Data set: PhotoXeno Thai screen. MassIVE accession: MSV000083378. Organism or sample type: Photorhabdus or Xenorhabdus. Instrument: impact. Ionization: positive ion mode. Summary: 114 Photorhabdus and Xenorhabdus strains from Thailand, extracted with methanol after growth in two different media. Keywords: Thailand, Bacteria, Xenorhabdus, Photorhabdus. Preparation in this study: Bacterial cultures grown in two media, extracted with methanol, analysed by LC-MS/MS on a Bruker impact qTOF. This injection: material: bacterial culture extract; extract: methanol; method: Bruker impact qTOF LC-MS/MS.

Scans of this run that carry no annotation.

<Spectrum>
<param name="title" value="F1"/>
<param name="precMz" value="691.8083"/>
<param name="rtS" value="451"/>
<mz>102.0662 117.0901 124.0796 131.0686 133.0852 144.0765 146.0932 155.0989 166.0901 168.1071 175.0966 177.1122 188.1029 190.1203 199.1257 210.1155 221.1181 221.1381 232.1299 235.7928 243.1510 254.1423 265.1649 276.1552 298.1673 323.8470 355.2703 689.9916</mz>
<rel_int>0.30 0.14 0.39 0.07 1.00 0.20 0.28 0.22 0.29 0.21 0.09 0.54 0.24 0.08 0.18 0.13 0.08 0.30 0.10 0.07 0.14 0.09 0.14 0.08 0.05 0.05 0.09 0.06</rel_int>
</Spectrum>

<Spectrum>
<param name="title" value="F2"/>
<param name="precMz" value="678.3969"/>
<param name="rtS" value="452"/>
<mz>102.0661 117.0900 124.0798 131.0692 133.0853 134.0887 144.0762 146.0927 155.0985 166.0900 168.1067 177.1123 188.1029 190.1207 199.1255 210.1167 212.1336 221.1383 232.1297 243.1517 254.1429 265.1648 270.1691 276.1532 287.1977 298.1693 309.1843 355.2697</mz>
<rel_int>0.42 0.12 0.40 0.10 1.00 0.05 0.18 0.29 0.29 0.21 0.21 0.68 0.14 0.10 0.23 0.15 0.08 0.33 0.10 0.15 0.15 0.12 0.06 0.07 0.05 0.05 0.06 0.19</rel_int>
</Spectrum>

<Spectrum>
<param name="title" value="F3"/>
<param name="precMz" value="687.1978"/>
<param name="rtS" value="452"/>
<mz>102.0661 117.0902 124.0797 131.0694 133.0853 144.0764 146.0935 155.0984 166.0898 168.1068 177.1123 188.1029 190.1197 199.1251 210.1166 212.1326 221.1380 232.1295 235.7936 243.1509 254.1405 265.1631 276.1580 287.1934 309.1881 353.0645 355.2700 398.2789</mz>
<rel_int>0.34 0.13 0.41 0.06 1.00 0.25 0.34 0.35 0.23 0.19 0.63 0.25 0.15 0.18 0.15 0.09 0.35 0.12 0.07 0.15 0.07 0.12 0.07 0.06 0.06 0.11 0.13 0.06</rel_int>
</Spectrum>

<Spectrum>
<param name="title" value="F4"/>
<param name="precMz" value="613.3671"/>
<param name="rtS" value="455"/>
<mz>102.0663 117.0899 124.0797 131.0695 133.0853 134.0886 144.0759 146.0933 155.0985 166.0896 168.1067 175.0966 177.1123 178.1142 188.1035 190.1202 193.1114 199.1249 210.1166 212.1319 221.1382 232.1290 243.1517 254.1421 265.1648 276.1556 299.1654 300.1692</mz>
<rel_int>0.55 0.07 0.62 0.07 1.00 0.07 0.20 0.43 0.30 0.21 0.22 0.05 0.67 0.03 0.16 0.10 0.05 0.17 0.10 0.06 0.27 0.07 0.07 0.07 0.13 0.05 0.67 0.10</rel_int>
</Spectrum>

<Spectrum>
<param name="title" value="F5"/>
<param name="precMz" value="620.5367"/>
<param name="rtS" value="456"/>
<mz>102.0661 111.0710 117.0896 124.0797 131.0696 133.0850 134.0878 144.0761 146.0931 151.0838 155.0986 166.0900 168.1068 175.0959 177.1122 178.1162 188.1035 190.1203 193.1098 199.1247 210.1162 212.1324 221.1384 232.1286 243.1510 254.1422 265.1651 309.1802</mz>
<rel_int>0.52 0.05 0.12 0.61 0.07 1.00 0.05 0.14 0.46 0.04 0.32 0.18 0.25 0.06 0.72 0.05 0.17 0.16 0.04 0.23 0.12 0.08 0.26 0.09 0.12 0.07 0.14 0.07</rel_int>
</Spectrum>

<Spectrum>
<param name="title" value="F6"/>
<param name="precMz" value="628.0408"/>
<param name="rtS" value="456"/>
<mz>102.0662 117.0906 124.0795 131.0695 133.0854 134.0879 144.0760 146.0930 155.0982 166.0903 168.1069 175.0961 177.1122 178.1149 188.1030 190.1200 199.1249 210.1167 212.1331 221.1384 232.1291 234.1452 243.1515 254.1428 265.1647 276.1577 299.1642 309.1880</mz>
<rel_int>0.46 0.09 0.61 0.07 1.00 0.04 0.19 0.42 0.39 0.18 0.21 0.06 0.71 0.04 0.17 0.14 0.24 0.10 0.07 0.32 0.10 0.05 0.13 0.07 0.12 0.04 0.04 0.09</rel_int>
</Spectrum>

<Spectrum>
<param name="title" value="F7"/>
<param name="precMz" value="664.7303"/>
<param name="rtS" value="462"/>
<mz>102.0663 117.0898 124.0794 131.0696 133.0851 144.0765 146.0929 155.0984 166.0894 168.1069 177.1120 188.1030 190.1198 199.1252 210.1160 212.1341 221.1384 232.1292 243.1520 254.1431 265.1645 309.1908 337.0680 351.0844 352.0875 353.2061 661.3742 661.6249</mz>
<rel_int>0.39 0.09 0.45 0.05 0.78 0.14 0.32 0.26 0.13 0.14 0.47 0.13 0.07 0.14 0.08 0.07 0.22 0.08 0.08 0.07 0.11 0.05 0.15 1.00 0.17 0.08 0.05 0.05</rel_int>
</Spectrum>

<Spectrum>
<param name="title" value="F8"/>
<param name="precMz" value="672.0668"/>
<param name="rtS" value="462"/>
<mz>102.0662 113.0572 117.0905 124.0799 131.0696 133.0850 134.0881 144.0764 146.0929 155.0983 166.0897 168.1070 175.0964 177.1124 188.1025 190.1196 193.1113 199.1249 210.1155 221.1196 221.1381 232.1293 235.7927 243.1496 254.1438 265.1637 309.1898 353.2162</mz>
<rel_int>0.37 0.05 0.10 0.53 0.06 1.00 0.08 0.23 0.43 0.23 0.20 0.18 0.06 0.55 0.19 0.15 0.05 0.22 0.17 0.06 0.31 0.09 0.04 0.12 0.08 0.19 0.08 0.04</rel_int>
</Spectrum>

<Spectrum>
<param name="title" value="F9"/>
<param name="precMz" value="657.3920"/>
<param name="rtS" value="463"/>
<mz>102.0664 117.0900 124.0797 131.0694 133.0852 134.0880 144.0764 146.0929 155.0985 166.0897 168.1066 175.0964 177.1124 188.1026 190.1204 199.1259 210.1158 212.1344 221.1173 221.1388 232.1303 235.7926 243.1507 254.1422 265.1645 276.1564 279.8187 309.1903</mz>
<rel_int>0.38 0.12 0.48 0.07 1.00 0.06 0.24 0.35 0.27 0.25 0.17 0.06 0.59 0.20 0.09 0.23 0.15 0.08 0.04 0.26 0.11 0.05 0.12 0.11 0.11 0.05 0.05 0.06</rel_int>
</Spectrum>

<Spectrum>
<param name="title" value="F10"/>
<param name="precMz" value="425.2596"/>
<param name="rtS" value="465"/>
<mz>132.0184 133.0644 149.0592 159.0453 161.0612 162.0565 165.9956 184.0065 215.1077 215.1486 232.1323 233.1239 250.1431 277.2132 278.2176 289.1841 296.2624 302.2457 303.2335 320.2553 321.2599 348.1446 363.2616 364.2580 407.1818 407.2502 408.2339 425.2616</mz>
<rel_int>0.04 0.03 0.04 0.05 0.04 0.05 0.08 0.04 0.11 0.04 0.17 0.05 0.27 0.15 0.05 0.08 0.04 0.15 0.07 1.00 0.20 0.04 0.18 0.05 0.05 0.05 0.22 0.10</rel_int>
</Spectrum>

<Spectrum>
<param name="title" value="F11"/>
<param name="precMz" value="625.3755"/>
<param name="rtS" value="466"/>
<mz>102.0663 111.0717 113.0593 115.0748 117.0900 122.0619 124.0798 131.0694 133.0852 134.0879 144.0767 146.0938 155.0986 159.1004 164.0953 166.0899 168.1072 175.0963 177.1120 188.1027 190.1198 199.1250 201.1125 210.1155 221.1381 232.1299 235.7944 265.1442</mz>
<rel_int>0.65 0.05 0.05 0.05 0.07 0.03 0.66 0.07 1.00 0.04 0.18 0.28 0.10 0.03 0.02 0.11 0.10 0.03 0.28 0.06 0.07 0.05 0.02 0.04 0.10 0.04 0.03 0.02</rel_int>
</Spectrum>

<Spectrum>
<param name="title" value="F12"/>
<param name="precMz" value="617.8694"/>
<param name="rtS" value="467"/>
<mz>102.0663 117.0901 124.0797 131.0697 133.0851 134.0888 144.0763 146.0933 155.0985 166.0904 168.1068 175.0962 177.1123 178.1173 188.1028 190.1202 199.1254 210.1156 212.1329 221.1381 232.1294 243.1502 254.1423 265.1641 276.1555 279.8389 309.1917 353.2160</mz>
<rel_int>0.51 0.08 0.70 0.05 1.00 0.03 0.13 0.43 0.34 0.10 0.23 0.06 0.68 0.03 0.10 0.13 0.25 0.10 0.06 0.31 0.06 0.11 0.04 0.13 0.04 0.03 0.05 0.03</rel_int>
</Spectrum>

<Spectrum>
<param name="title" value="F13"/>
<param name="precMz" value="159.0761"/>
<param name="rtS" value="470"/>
<mz>95.0161 95.0459 100.9892 102.0444 103.0522 105.0670 115.0530 116.0597 116.9751 117.0693 118.0730 127.0520 127.9121 128.0626 129.0678 130.0675 131.0515 131.0845 132.0898 134.0569 141.0724 141.9867 143.0747 143.0993 144.0570 144.0790 145.0571 155.0591</mz>
<rel_int>0.04 0.04 0.07 0.06 0.04 0.10 1.00 0.23 0.07 0.43 0.14 0.08 0.10 0.51 0.25 0.05 0.11 0.23 0.04 0.05 0.06 0.04 0.07 0.05 0.80 0.23 0.07 0.14</rel_int>
</Spectrum>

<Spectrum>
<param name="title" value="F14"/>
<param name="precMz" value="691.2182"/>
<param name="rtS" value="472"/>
<mz>102.0662 113.0594 115.0740 117.0900 124.0798 131.0682 133.0849 134.0888 144.0761 146.0925 149.0838 155.0982 159.1009 166.0900 168.1062 177.1115 188.1032 190.1198 199.1255 210.1157 221.1178 221.1374 232.1291 235.7918 243.1500 254.1423 265.1667 309.1683</mz>
<rel_int>0.77 0.06 0.06 0.15 0.60 0.09 1.00 0.06 0.28 0.25 0.04 0.14 0.04 0.23 0.11 0.39 0.16 0.04 0.05 0.09 0.07 0.07 0.11 0.07 0.04 0.08 0.05 0.05</rel_int>
</Spectrum>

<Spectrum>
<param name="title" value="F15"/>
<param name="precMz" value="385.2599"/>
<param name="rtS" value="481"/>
<mz>95.0843 97.0730 109.0748 124.0865 125.1054 126.1017 127.0840 128.1053 129.1074 130.0854 136.9734 141.1094 144.0655 144.1131 154.9838 156.1021 166.0967 170.1301 172.1083 175.1200 189.1348 212.1501 214.9874 217.0974 278.2434 381.2862 382.2930 383.3030</mz>
<rel_int>0.15 0.23 0.13 0.13 0.18 0.23 0.09 0.93 0.10 0.28 0.58 0.10 0.11 0.15 0.16 0.24 0.11 0.13 0.24 0.11 0.17 0.52 0.14 0.17 0.09 0.12 0.09 1.00</rel_int>
</Spectrum>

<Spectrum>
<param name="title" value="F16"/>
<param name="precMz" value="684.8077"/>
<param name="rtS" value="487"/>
<mz>99.0796 102.0661 111.0718 113.0597 115.0748 117.0907 124.0798 131.0694 133.0852 134.0880 144.0768 146.0927 149.0857 155.0983 165.0828 166.0902 168.1064 175.0972 177.1116 178.1147 188.1032 190.1206 193.1124 199.1248 210.1160 221.1387 232.1279 265.1671</mz>
<rel_int>0.04 0.63 0.03 0.04 0.04 0.16 0.59 0.06 1.00 0.06 0.22 0.36 0.05 0.18 0.03 0.15 0.10 0.03 0.37 0.03 0.13 0.06 0.03 0.05 0.06 0.12 0.05 0.03</rel_int>
</Spectrum>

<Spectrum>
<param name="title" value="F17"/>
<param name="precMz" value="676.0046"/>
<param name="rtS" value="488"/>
<mz>99.0777 102.0662 113.0591 115.0744 117.0905 124.0798 131.0695 133.0854 134.0886 144.0773 146.0934 155.0980 159.0980 166.0892 168.1069 175.0960 177.1118 199.1236 210.1160 221.1375 241.1214 426.1961 629.5252 639.3585 661.0988 672.1326 672.3920 672.8809</mz>
<rel_int>0.10 0.62 0.09 0.07 0.17 0.75 0.06 1.00 0.10 0.10 0.34 0.19 0.04 0.19 0.13 0.04 0.38 0.06 0.04 0.10 0.06 0.04 0.05 0.05 0.04 0.06 0.04 0.04</rel_int>
</Spectrum>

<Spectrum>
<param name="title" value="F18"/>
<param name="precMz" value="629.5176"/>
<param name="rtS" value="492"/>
<mz>99.0795 102.0661 111.0707 115.0752 117.0898 124.0798 131.0689 133.0851 134.0882 144.0766 146.0934 155.0983 166.0897 168.1071 175.0968 177.1122 178.1151 188.1026 190.1205 199.1249 210.1172 212.1324 219.1235 221.1383 243.1517 265.1645 309.1911 353.2136</mz>
<rel_int>0.05 0.60 0.05 0.05 0.16 0.59 0.06 1.00 0.05 0.09 0.53 0.35 0.08 0.29 0.08 0.64 0.08 0.08 0.15 0.20 0.05 0.07 0.04 0.26 0.15 0.13 0.05 0.06</rel_int>
</Spectrum>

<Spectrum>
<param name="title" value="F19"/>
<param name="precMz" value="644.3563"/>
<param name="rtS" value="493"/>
<mz>99.0798 102.0663 111.0714 113.0584 115.0738 117.0901 124.0799 131.0693 133.0852 134.0896 142.0894 144.0762 146.0933 155.0996 157.0835 166.0897 168.1071 171.0997 175.0930 177.1119 188.1032 190.1202 193.1119 199.1259 210.1142 221.1384 232.1277 241.1215</mz>
<rel_int>0.04 0.89 0.05 0.08 0.05 0.17 0.73 0.07 1.00 0.07 0.04 0.14 0.37 0.22 0.03 0.09 0.15 0.03 0.05 0.47 0.05 0.04 0.04 0.08 0.07 0.10 0.05 0.04</rel_int>
</Spectrum>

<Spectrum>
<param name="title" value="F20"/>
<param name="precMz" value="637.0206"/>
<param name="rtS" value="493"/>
<mz>99.0787 102.0661 111.0723 113.0581 115.0741 117.0901 124.0795 131.0689 133.0852 134.0869 144.0761 146.0927 149.0825 155.0981 166.0908 168.1073 175.0970 177.1115 178.1147 188.1031 190.1213 199.1250 210.1155 221.1375 232.1284 254.1431 265.1656 633.5618</mz>
<rel_int>0.03 0.68 0.04 0.05 0.05 0.21 0.71 0.06 1.00 0.04 0.20 0.37 0.03 0.12 0.12 0.06 0.03 0.36 0.06 0.08 0.04 0.06 0.07 0.07 0.06 0.04 0.04 0.03</rel_int>
</Spectrum>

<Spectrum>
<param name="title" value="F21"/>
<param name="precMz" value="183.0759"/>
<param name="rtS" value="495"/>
<mz>95.0471 105.0444 115.0531 116.0577 118.9416 126.0458 126.9671 127.0531 128.0612 129.0688 130.0708 139.0522 140.0613 141.0680 145.0611 152.0614 153.0691 154.0754 155.0602 155.0847 156.0622 156.0891 163.0536 164.0616 165.0696 166.0746 168.0578 181.0650</mz>
<rel_int>0.03 0.06 0.81 0.03 0.03 0.07 0.03 0.30 0.70 0.38 0.04 0.11 0.04 0.14 0.05 0.35 0.84 0.40 0.38 0.82 0.04 0.13 0.08 0.09 1.00 0.08 0.07 0.07</rel_int>
</Spectrum>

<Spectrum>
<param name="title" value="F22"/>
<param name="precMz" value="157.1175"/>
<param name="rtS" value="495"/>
<mz>95.0484 100.9410 102.0457 103.0520 106.9892 107.9918 113.0645 114.9705 115.0530 116.0581 126.0465 127.0529 128.0608 129.0411 129.0680 130.0728 139.0517 139.1191 140.0606 141.0697 144.0767 145.0642 151.0547 152.0605 153.0693 154.0763 155.0599 155.0842</mz>
<rel_int>0.05 0.05 0.07 0.03 0.03 0.03 0.02 0.03 0.69 0.16 0.07 0.32 1.00 0.03 0.32 0.08 0.04 0.02 0.04 0.05 0.03 0.08 0.05 0.38 0.73 0.32 0.28 0.49</rel_int>
</Spectrum>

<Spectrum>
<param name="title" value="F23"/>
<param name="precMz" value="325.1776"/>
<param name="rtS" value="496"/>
<mz>98.9829 103.0525 103.0732 109.0992 115.0525 117.0687 118.0735 120.0797 121.0821 129.0658 131.0842 139.0713 149.0591 152.0050 152.9467 154.9452 155.0848 156.0889 157.0653 166.0860 166.1036 167.0889 190.0788 198.2209 202.0847 234.1502 262.0366 325.1804</mz>
<rel_int>0.04 0.11 0.02 0.02 0.08 0.54 0.05 1.00 0.10 0.03 0.03 0.02 0.03 0.03 0.08 0.02 0.02 0.03 0.04 0.17 0.03 0.04 0.02 0.03 0.02 0.02 0.05 0.61</rel_int>
</Spectrum>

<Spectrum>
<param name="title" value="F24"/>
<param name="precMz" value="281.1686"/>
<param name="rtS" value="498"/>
<mz>95.0477 95.0836 98.9860 107.0871 109.1004 115.0530 117.0002 121.0223 127.0544 129.0675 129.1020 134.9759 155.0869 165.0726 178.0773 183.0785 191.0854 192.0929 193.0961 202.0778 203.0849 204.0925 205.1022 219.0791 220.0886 221.0919 235.1102 270.0558</mz>
<rel_int>0.09 0.12 0.08 0.08 0.08 0.14 0.07 0.09 0.12 0.08 0.10 0.09 0.13 0.07 0.15 0.10 0.36 0.87 0.19 0.32 0.26 0.18 0.15 0.09 1.00 0.23 0.10 0.10</rel_int>
</Spectrum>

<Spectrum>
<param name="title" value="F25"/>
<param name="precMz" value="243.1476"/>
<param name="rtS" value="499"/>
<mz>103.0533 105.0689 107.0481 117.0702 120.0814 121.0263 123.0433 135.0442 135.0805 137.0582 145.0648 152.0609 154.0731 163.0768 165.0699 166.0783 167.0851 177.0690 178.0774 183.0808 194.0717 197.0605 198.2207 211.0761 212.0815 213.0891 240.1028 241.1222</mz>
<rel_int>0.44 0.83 0.71 0.22 0.39 0.20 0.26 0.86 0.20 0.29 0.24 0.45 0.24 0.24 1.00 0.50 0.52 0.20 0.21 0.26 0.21 0.30 0.23 0.77 0.84 0.43 0.32 0.31</rel_int>
</Spectrum>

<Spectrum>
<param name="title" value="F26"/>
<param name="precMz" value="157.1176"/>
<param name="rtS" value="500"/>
<mz>100.9425 100.9907 102.0473 103.0512 105.0434 106.0457 107.0718 115.0534 116.0579 116.9762 117.0666 123.9828 126.0459 126.9653 127.0534 128.0607 129.0680 130.0717 140.0606 141.0681 142.0795 145.0627 151.0538 152.0610 153.0690 154.0757 155.0601 155.0851</mz>
<rel_int>0.05 0.03 0.03 0.02 0.09 0.02 0.03 0.58 0.08 0.03 0.03 0.02 0.07 0.02 0.42 1.00 0.36 0.06 0.02 0.04 0.03 0.04 0.04 0.31 0.53 0.19 0.34 0.30</rel_int>
</Spectrum>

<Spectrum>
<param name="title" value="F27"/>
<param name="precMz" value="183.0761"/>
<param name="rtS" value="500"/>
<mz>105.0432 115.0532 116.0580 117.0686 126.0452 127.0531 128.0609 129.0683 130.0717 139.0536 140.0621 141.0691 145.0636 151.0512 152.0613 153.0695 154.0761 155.0599 155.0847 156.0629 156.0884 157.0633 163.0554 164.0622 165.0698 166.0727 168.0588 181.0647</mz>
<rel_int>0.07 1.00 0.09 0.03 0.05 0.28 0.83 0.45 0.10 0.14 0.06 0.17 0.04 0.04 0.39 0.93 0.39 0.43 0.96 0.06 0.11 0.03 0.04 0.13 0.94 0.13 0.04 0.18</rel_int>
</Spectrum>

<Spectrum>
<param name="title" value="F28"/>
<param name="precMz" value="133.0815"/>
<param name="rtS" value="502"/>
<mz>102.0472 103.0514 103.9931 105.0431 105.0685 112.0060 118.0576 119.0338 121.0662 126.0470 127.0524 128.0614 129.0674 130.0665 131.0516 131.0860 131.1169</mz>
<rel_int>0.08 0.26 0.03 0.20 0.19 0.04 0.03 0.10 0.04 0.05 0.18 1.00 0.38 0.06 0.04 0.03 0.02</rel_int>
</Spectrum>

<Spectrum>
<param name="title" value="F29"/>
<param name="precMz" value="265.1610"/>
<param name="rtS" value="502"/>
<mz>95.0840 115.0547 117.0031 117.0687 123.0428 123.0777 128.0499 136.0597 141.0686 148.9863 150.9526 152.0590 153.0685 155.0571 155.0844 156.0879 157.0689 158.1010 165.0687 166.0800 182.0658 183.0783 185.0366 197.0772 198.0464 218.0945 220.0876 232.0216</mz>
<rel_int>0.18 0.14 0.18 0.27 0.19 0.15 0.17 0.14 0.31 0.15 0.14 0.18 0.21 0.15 1.00 0.29 0.16 0.15 0.16 0.23 0.14 0.23 0.19 0.16 0.15 0.15 0.26 0.16</rel_int>
</Spectrum>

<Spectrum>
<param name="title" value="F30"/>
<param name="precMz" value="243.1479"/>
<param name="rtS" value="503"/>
<mz>103.0521 105.0440 105.0685 107.0471 115.0520 116.9978 117.0694 120.0803 123.0423 135.0431 135.0793 136.0460 136.0821 141.0691 147.0453 152.0628 154.0739 155.0850 163.0752 165.0703 166.0758 178.0764 183.0796 211.0747 212.0829 213.0892 240.1025 241.1211</mz>
<rel_int>0.49 0.11 0.57 0.42 0.16 0.11 0.14 0.46 0.13 0.62 0.27 0.13 0.11 0.11 0.16 0.23 0.25 0.48 0.29 0.52 0.12 0.18 0.27 0.27 1.00 0.32 0.28 0.16</rel_int>
</Spectrum>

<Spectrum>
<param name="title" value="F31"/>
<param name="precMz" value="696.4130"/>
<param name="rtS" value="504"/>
<mz>99.0795 102.0663 113.0590 115.0741 117.0898 124.0797 131.0691 133.0851 134.0887 144.0760 146.0926 155.0988 157.0861 157.1221 166.0905 168.1071 175.0963 177.1125 178.1100 183.0805 188.1033 190.1194 199.1252 210.1157 221.1382 232.1304 254.1423 273.1577</mz>
<rel_int>0.11 0.58 0.08 0.04 0.17 0.62 0.08 1.00 0.07 0.32 0.33 0.10 0.04 0.07 0.19 0.17 0.04 0.41 0.06 0.13 0.14 0.08 0.05 0.10 0.12 0.06 0.08 0.04</rel_int>
</Spectrum>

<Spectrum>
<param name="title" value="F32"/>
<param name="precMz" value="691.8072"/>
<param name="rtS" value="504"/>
<mz>99.0793 102.0662 117.0902 124.0796 131.0695 133.0852 134.0886 144.0757 146.0929 155.0982 157.1220 166.0905 168.1066 177.1121 178.1137 188.1037 190.1190 199.1248 210.1158 212.1330 221.1383 232.1291 243.1511 254.1419 265.1645 276.1559 309.1896 425.1911</mz>
<rel_int>0.13 0.44 0.25 0.43 0.10 1.00 0.08 0.21 0.38 0.21 0.07 0.21 0.27 0.56 0.06 0.14 0.11 0.20 0.13 0.08 0.27 0.13 0.11 0.07 0.11 0.07 0.08 0.11</rel_int>
</Spectrum>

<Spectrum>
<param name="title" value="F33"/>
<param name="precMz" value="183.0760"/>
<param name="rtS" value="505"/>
<mz>95.0472 105.0438 115.0531 116.0580 126.0459 127.0529 128.0612 129.0683 130.0725 139.0537 140.0622 141.0695 145.0634 151.0537 152.0611 153.0690 154.0760 155.0598 155.0848 156.0636 156.0880 163.0550 164.0631 165.0697 166.0735 168.0567 179.0608 181.0642</mz>
<rel_int>0.03 0.03 0.96 0.09 0.03 0.26 0.54 0.47 0.04 0.11 0.06 0.15 0.04 0.03 0.30 0.83 0.32 0.32 0.99 0.06 0.10 0.03 0.05 1.00 0.13 0.07 0.03 0.10</rel_int>
</Spectrum>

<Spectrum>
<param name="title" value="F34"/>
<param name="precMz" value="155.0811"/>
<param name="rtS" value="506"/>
<mz>95.0469 99.0557 101.0393 102.0455 105.0434 106.0495 113.9639 115.0535 116.0582 116.9754 117.0686 124.0950 126.0453 127.0526 128.0614 129.0683 130.0715 139.0552 141.0708 142.0778 145.0629 150.0458 151.0557 152.0613 153.0691 153.1054 155.0847</mz>
<rel_int>0.04 0.03 0.03 0.15 0.07 0.02 0.03 0.74 0.09 0.05 0.03 0.02 0.21 0.61 0.81 0.39 0.06 0.04 0.06 0.06 0.08 0.02 0.02 0.73 1.00 0.03 0.70</rel_int>
</Spectrum>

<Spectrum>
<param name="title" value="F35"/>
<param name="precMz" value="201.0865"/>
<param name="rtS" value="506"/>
<mz>95.0475 103.0539 105.0431 115.0533 116.0597 117.0688 118.0712 127.0538 128.0612 129.0686 130.0719 133.0636 141.0693 143.0848 145.0642 152.0612 153.0692 154.0764 155.0597 155.0849 156.0880 164.0621 165.0698 166.0748 168.0572 183.0803</mz>
<rel_int>0.04 0.02 0.05 0.70 0.12 0.34 0.03 0.12 0.45 0.41 0.05 0.04 0.14 0.06 0.03 0.07 0.47 0.23 0.24 1.00 0.10 0.02 0.20 0.04 0.02 0.13</rel_int>
</Spectrum>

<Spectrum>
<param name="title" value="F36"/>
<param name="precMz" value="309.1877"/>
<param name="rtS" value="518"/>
<mz>95.0837 96.0890 100.0740 105.0683 107.0858 111.0440 119.9986 125.0602 126.9617 132.0602 135.0263 135.0907 136.9734 138.1261 152.9482 154.9864 165.1365 166.0147 168.0777 173.0783 192.0237 209.0515 211.1464 246.0166 259.2114 287.2047 292.1729 307.2674</mz>
<rel_int>0.16 0.11 0.17 0.19 0.21 0.11 0.19 0.12 0.15 0.18 0.11 0.19 1.00 0.13 0.17 0.19 0.11 0.11 0.11 0.11 0.18 0.13 0.11 0.12 0.16 0.31 0.13 0.25</rel_int>
</Spectrum>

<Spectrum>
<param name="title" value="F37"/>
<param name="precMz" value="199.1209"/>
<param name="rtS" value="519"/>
<mz>98.0586 100.0736 102.0913 106.9045 106.9885 107.0611 110.0179 110.0627 115.0254 115.0520 116.9731 117.0695 123.9727 124.1092 128.0613 129.0679 133.0659 137.0698 141.0160 141.0683 141.1387 153.0667 154.0734 154.1187 155.0856 169.1338 170.1373 197.1276</mz>
<rel_int>1.00 0.35 0.16 0.16 0.23 0.16 0.14 0.15 0.18 0.30 0.14 0.14 0.17 0.58 0.37 0.48 0.17 0.15 0.14 0.35 0.38 0.34 0.77 0.15 0.39 0.49 0.19 0.17</rel_int>
</Spectrum>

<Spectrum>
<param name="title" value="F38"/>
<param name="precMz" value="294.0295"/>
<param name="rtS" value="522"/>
<mz>95.0584 100.0195 102.0351 111.0533 113.0240 114.0376 119.9927 120.0434 131.0478 131.9931 133.9694 155.9904 161.0694 162.9737 165.0500 178.0304 180.0470 181.0425 181.0669 182.0680 184.0452 189.0376 190.0326 191.0380 224.0170 225.0948 253.1213 254.1272</mz>
<rel_int>0.19 0.13 0.12 0.21 0.09 0.24 0.58 0.38 0.16 0.13 0.13 0.09 0.10 0.10 0.09 0.34 0.08 0.09 0.11 0.10 0.16 0.08 1.00 0.13 0.09 0.09 0.11 0.15</rel_int>
</Spectrum>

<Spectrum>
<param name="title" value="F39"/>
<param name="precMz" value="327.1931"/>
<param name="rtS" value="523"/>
<mz>102.9103 105.0686 123.1155 128.0703 131.0009 131.0457 136.9315 137.9214 139.9815 151.9483 152.9458 154.9416 159.9562 167.0936 168.9133 232.9579 236.0440 242.0583 249.0445 254.2813 256.2409 279.2355 281.0777 312.1714 317.2119 323.1313 325.2211 327.1954</mz>
<rel_int>0.03 0.04 0.04 0.05 0.05 0.04 0.03 0.03 0.03 0.04 0.10 0.04 0.04 0.03 0.06 0.04 0.05 0.04 0.04 0.03 0.03 0.03 0.03 0.06 0.03 0.04 0.03 1.00</rel_int>
</Spectrum>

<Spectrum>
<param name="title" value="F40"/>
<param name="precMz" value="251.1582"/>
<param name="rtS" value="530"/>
<mz>103.0530 104.0605 105.0325 105.0684 107.0480 109.0274 115.0531 117.0323 121.0276 123.0433 128.0612 129.0691 135.0433 141.0690 143.0847 151.0535 152.0614 165.0699 166.0775 167.0855 176.0620 177.0697 194.0725 195.0803 199.0754 212.0828 213.0908 214.0943</mz>
<rel_int>0.16 0.03 0.03 0.03 0.75 0.05 0.03 0.04 0.08 0.09 0.05 0.05 0.79 0.05 0.03 0.04 0.37 0.32 0.12 0.32 0.08 0.21 0.04 0.21 0.03 0.05 1.00 0.05</rel_int>
</Spectrum>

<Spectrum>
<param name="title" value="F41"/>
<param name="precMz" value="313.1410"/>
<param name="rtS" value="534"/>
<mz>129.0365 135.0911 169.0302 171.0089 183.0454 198.0669 211.0375 224.0471 225.0564 226.0612 227.0675 239.0354 253.0496 254.0581 255.0591 270.0564 271.0607 272.0649 281.0399 282.0525 283.0560 295.1341 297.0394 299.0565 300.0628 301.0668 302.0684 313.1443</mz>
<rel_int>0.09 0.06 0.22 0.07 0.07 0.12 0.10 0.08 0.06 0.07 0.06 0.16 0.09 0.87 0.08 0.06 1.00 0.19 0.05 0.45 0.07 0.19 0.05 0.11 0.65 0.10 0.06 0.37</rel_int>
</Spectrum>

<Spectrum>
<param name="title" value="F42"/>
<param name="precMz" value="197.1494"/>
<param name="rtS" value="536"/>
<mz>98.0459 98.0592 98.9753 100.0743 104.0043 106.9897 107.0094 107.0482 123.0894 124.1110 125.1121 135.0434 135.9746 137.0714 138.0959 141.0677 141.1362 152.0608 152.0787 153.0662 153.0930 154.0734 155.0831 158.9974 166.0769 169.1342 187.0607 195.1120</mz>
<rel_int>0.13 1.00 0.20 0.50 0.12 0.20 0.26 0.54 0.18 0.60 0.15 0.72 0.14 0.16 0.17 0.22 0.16 0.19 0.13 0.41 0.20 0.97 0.17 0.12 0.20 0.48 0.17 0.19</rel_int>
</Spectrum>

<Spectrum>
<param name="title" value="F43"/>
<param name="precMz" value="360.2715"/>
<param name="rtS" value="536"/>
<mz>111.0436 117.0675 120.0776 134.0258 140.1441 149.1305 155.0718 165.9557 173.9610 189.0664 192.0908 193.0685 205.0929 210.0660 211.0791 217.0979 218.0998 220.0860 223.1248 224.1315 241.0036 254.0903 267.1171 273.0732 282.0054 298.9992 315.1219 333.1262</mz>
<rel_int>0.18 0.09 0.10 0.12 0.09 0.10 0.09 0.14 0.09 0.17 0.09 0.18 0.09 0.09 0.10 1.00 0.16 0.14 0.09 0.12 0.09 0.08 0.21 0.10 0.09 0.09 0.11 0.11</rel_int>
</Spectrum>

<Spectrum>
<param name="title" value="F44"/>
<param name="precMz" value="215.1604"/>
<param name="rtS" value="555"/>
<mz>98.0587 103.0529 104.0573 105.0316 107.0480 108.0522 121.0279 127.0843 128.0600 132.0191 134.9566 135.0431 143.0856 152.0607 153.0663 154.0734 158.0730 158.1890 165.0698 166.0751 167.0836 176.0609 177.0697 178.0733 191.0859 195.0744 212.1433 213.0858</mz>
<rel_int>0.32 0.54 0.13 0.20 0.79 0.20 0.40 0.16 0.27 0.17 0.37 0.68 0.15 1.00 0.22 0.34 0.20 0.78 0.98 0.23 0.33 0.19 0.36 0.22 0.17 0.18 0.19 0.35</rel_int>
</Spectrum>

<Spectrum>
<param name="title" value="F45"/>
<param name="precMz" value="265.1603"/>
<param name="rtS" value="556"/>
<mz>103.0529 104.0603 107.0480 108.0516 109.0271 115.0527 117.0326 121.0285 123.0429 128.0607 129.0685 135.0434 136.0489 141.0691 152.0617 165.0700 166.0776 167.0852 168.0899 176.0625 177.0699 178.0760 185.0974 195.0803 199.0744 212.0849 213.0910 214.0949</mz>
<rel_int>0.15 0.03 0.71 0.03 0.06 0.03 0.05 0.05 0.08 0.05 0.05 0.73 0.03 0.06 0.22 0.17 0.08 0.26 0.03 0.03 0.16 0.04 0.03 0.18 0.05 0.03 1.00 0.10</rel_int>
</Spectrum>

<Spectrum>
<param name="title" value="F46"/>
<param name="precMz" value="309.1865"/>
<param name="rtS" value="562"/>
<mz>95.0839 105.0685 113.9487 116.9681 125.0242 131.0464 136.9738 138.0528 141.1017 142.0673 147.9561 148.0380 150.9510 150.9985 152.9422 154.9838 164.1334 166.0716 170.9115 173.0248 202.0752 242.2475 252.0484 253.0553 286.0237 295.0641 296.2951 303.1029</mz>
<rel_int>0.24 0.12 0.12 0.13 0.12 0.16 0.95 0.12 0.12 0.15 0.12 0.12 0.18 0.17 0.15 0.16 0.12 0.13 0.12 0.14 0.14 0.32 0.23 0.15 0.15 0.14 1.00 0.12</rel_int>
</Spectrum>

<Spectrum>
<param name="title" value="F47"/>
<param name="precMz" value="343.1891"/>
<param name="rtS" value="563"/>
<mz>95.0846 97.0997 134.9566 146.0118 187.0085 247.0536 282.2787 283.2824 306.2723 313.0665</mz>
<rel_int>0.06 0.03 0.03 0.02 0.02 0.02 1.00 0.29 0.02 0.02</rel_int>
</Spectrum>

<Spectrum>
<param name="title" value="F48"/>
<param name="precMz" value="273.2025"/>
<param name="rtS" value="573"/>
<mz>95.0837 96.0873 102.9547 105.0699 109.0987 118.9200 128.0154 135.0796 136.9284 149.9413 150.9992 151.1463 151.9580 162.9489 165.0689 166.0029 172.9512 176.9961 179.9415 192.9576 194.1040 194.9879 196.0892 197.1303 212.0486 231.1460 244.0535 247.1226</mz>
<rel_int>1.00 0.28 0.12 0.23 0.11 0.19 0.12 0.18 0.63 0.14 0.12 0.18 0.12 0.14 0.14 0.12 0.16 0.16 0.20 0.12 0.19 0.13 0.14 0.26 0.14 0.11 0.11 0.13</rel_int>
</Spectrum>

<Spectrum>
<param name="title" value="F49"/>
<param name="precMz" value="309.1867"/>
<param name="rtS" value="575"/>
<mz>95.0834 103.0060 105.0693 106.0738 109.1000 112.0532 114.0346 114.9585 130.9999 131.0268 131.0488 134.9844 136.9290 136.9722 142.0076 150.0555 154.9859 156.8911 175.0336 192.9558 205.0047 206.1041 215.9970 220.0892 248.1649 249.1657 266.2458 278.1906</mz>
<rel_int>0.10 0.09 0.09 0.10 0.12 0.12 0.10 0.09 0.09 0.09 0.21 0.10 0.12 1.00 0.10 0.39 0.33 0.13 0.16 0.11 0.12 0.09 0.10 0.12 0.26 0.27 0.10 0.13</rel_int>
</Spectrum>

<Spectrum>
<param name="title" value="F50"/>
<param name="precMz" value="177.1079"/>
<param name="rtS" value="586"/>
<mz>95.0598 97.9646 101.0017 104.9973 105.0447 106.0366 106.0638 109.0762 115.0537 115.9799 116.0498 117.0676 120.0780 123.9711 124.1153 124.9454 126.9256 127.0538 128.0612 129.0657 133.0746 138.0547 144.0490 150.0877 155.0600 157.0655 167.0153 175.1149</mz>
<rel_int>0.07 0.06 0.38 0.07 0.09 0.09 0.06 0.16 0.31 0.07 0.07 0.07 0.15 0.08 0.07 0.08 0.06 0.13 1.00 0.09 0.09 0.07 0.07 0.06 0.08 0.08 0.09 0.07</rel_int>
</Spectrum>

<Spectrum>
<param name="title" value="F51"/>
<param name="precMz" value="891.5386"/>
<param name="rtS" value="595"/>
<mz>99.0789 102.0669 115.0748 117.0900 124.0796 133.0850 155.0083 177.1120 188.1031 216.0639 221.1393 268.2648 280.2621 299.2577 300.2612 311.2579 312.2619 391.2239 422.2663 423.2683 434.2672 435.2698 440.2769 441.2800 452.2769 453.2801 454.2834 462.2600</mz>
<rel_int>0.04 0.06 0.04 0.06 0.10 0.22 0.04 0.06 0.05 0.08 0.04 0.06 0.06 0.63 0.13 0.53 0.11 0.04 0.23 0.05 0.13 0.05 0.99 0.26 1.00 0.22 0.04 0.08</rel_int>
</Spectrum>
